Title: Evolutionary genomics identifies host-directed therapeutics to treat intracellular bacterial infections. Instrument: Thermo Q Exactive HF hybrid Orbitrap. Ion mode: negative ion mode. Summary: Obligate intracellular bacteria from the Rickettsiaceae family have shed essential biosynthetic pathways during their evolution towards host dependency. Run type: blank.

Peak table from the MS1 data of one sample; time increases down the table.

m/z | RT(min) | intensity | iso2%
337.2364 | 12.21 | 2.0e5 | -
325.1729 | 12.21 | 1.5e5 | -
1163.8956 | 12.21 | 1.5e5 | -
394.2871 | 12.21 | 1.4e5 | -
390.2945 | 12.21 | 1.1e5 | -
1145.9281 | 12.22 | 2.2e5 | -
1121.8757 | 12.22 | 2.2e5 | -
1206.8810 | 12.22 | 1.5e5 | -
293.1950 | 12.22 | 1.2e5 | -
1092.8529 | 12.23 | 3.1e5 | -
1191.9244 | 12.23 | 1.9e5 | 57
1337.9999 | 12.23 | 1.9e5 | -
377.2589 | 12.23 | 1.6e5 | -
1057.8747 | 12.23 | 3.1e5 | -
387.2753 | 12.23 | 2.9e5 | -
1251.9668 | 12.23 | 2.9e5 | -
1249.9970 | 12.23 | 2.4e5 | -
677.5371 | 12.23 | 2.4e5 | -
1098.8779 | 12.23 | 2.0e5 | -
397.3323 | 12.23 | 2.0e5 | -
438.1774 | 12.23 | 1.1e5 | -
307.0776 | 12.24 | 2.2e5 | -
325.1955 | 12.24 | 1.5e5 | -
505.3973 | 12.24 | 1.4e5 | -
237.1083 | 12.24 | 1.2e5 | -
1405.0822 | 12.24 | 1.1e5 | -
257.9473 | 12.24 | 1.1e5 | -
701.5371 | 12.25 | 1.3e5 | -
441.3223 | 12.25 | 1.0e5 | -
329.2488 | 12.25 | 1.6e5 | -
463.3096 | 12.25 | 1.6e5 | -
469.2838 | 12.25 | 1.1e5 | -
1269.8883 | 12.26 | 2.1e5 | -
382.3772 | 12.26 | 1.3e5 | -
1217.9642 | 12.26 | 1.1e5 | -
1234.9752 | 12.27 | 2.5e5 | -
581.5269 | 12.27 | 2.2e5 | -
1247.9274 | 12.27 | 1.9e5 | 62
1336.9981 | 12.27 | 1.6e5 | -
311.1582 | 12.27 | 1.4e5 | -
425.1811 | 12.27 | 1.1e5 | -
831.6583 | 12.27 | 1.1e5 | -
416.0221 | 12.27 | 9.5e4 | -
1250.9631 | 12.28 | 3.0e5 | -
1331.0922 | 12.28 | 1.9e5 | -
651.6057 | 12.28 | 1.4e5 | -
472.2394 | 12.28 | 1.2e5 | -
234.1578 | 12.28 | 1.1e5 | -
337.1847 | 12.28 | 9.6e4 | -
355.1875 | 12.28 | 2.7e5 | -
1310.9372 | 12.28 | 1.5e5 | -
323.1689 | 12.28 | 1.4e5 | -
1252.9679 | 12.29 | 2.1e5 | -
1307.9577 | 12.29 | 2.1e5 | -
1258.0527 | 12.29 | 2.0e5 | -
307.1946 | 12.29 | 1.6e5 | -
1143.9244 | 12.29 | 1.5e5 | -
295.2641 | 12.29 | 1.1e5 | -
1308.9590 | 12.31 | 2.9e5 | -
1319.0492 | 12.31 | 2.7e5 | -
1233.9716 | 12.31 | 2.3e5 | -
1311.9360 | 12.31 | 1.9e5 | -
1484.2233 | 12.31 | 1.7e5 | -
1174.9207 | 12.31 | 1.5e5 | -
1502.1948 | 12.31 | 1.4e5 | -
339.2117 | 12.31 | 1.2e5 | -
222.1575 | 12.31 | 1.2e5 | -
295.1822 | 12.31 | 1.1e5 | -
341.2061 | 12.31 | 1.1e5 | -
609.5582 | 12.31 | 2.0e5 | -
1520.1681 | 12.31 | 2.0e5 | -
421.2034 | 12.31 | 1.9e5 | -
1216.9663 | 12.31 | 1.9e5 | -
328.1684 | 12.31 | 1.5e5 | -
1145.8839 | 12.31 | 1.3e5 | -
305.0820 | 12.31 | 1.2e5 | -
278.1844 | 12.31 | 1.1e5 | -
1318.0754 | 12.32 | 2.2e5 | -
533.4222 | 12.32 | 2.2e5 | -
368.3615 | 12.32 | 2.1e5 | -
276.9533 | 12.32 | 1.6e5 | -
640.5249 | 12.32 | 1.4e5 | -
409.4050 | 12.32 | 1.2e5 | -
243.9679 | 12.32 | 9.3e4 | -
440.3106 | 12.32 | 9.1e4 | -
532.4728 | 12.33 | 1.4e5 | -
415.2088 | 12.33 | 1.4e5 | -
453.3954 | 12.33 | 1.3e5 | -
1322.0472 | 12.33 | 1.3e5 | -
691.5520 | 12.33 | 1.2e5 | -
491.2804 | 12.33 | 8.9e4 | -
1443.1779 | 12.33 | 2.5e5 | -
665.3562 | 12.33 | 1.4e5 | -
482.3333 | 12.33 | 1.0e5 | -
1292.0259 | 12.34 | 1.9e5 | -
321.1740 | 12.34 | 1.8e5 | -
395.2445 | 12.34 | 1.7e5 | -
225.1492 | 12.34 | 1.5e5 | -
299.1488 | 12.34 | 1.5e5 | -
1127.9107 | 12.34 | 1.1e5 | -
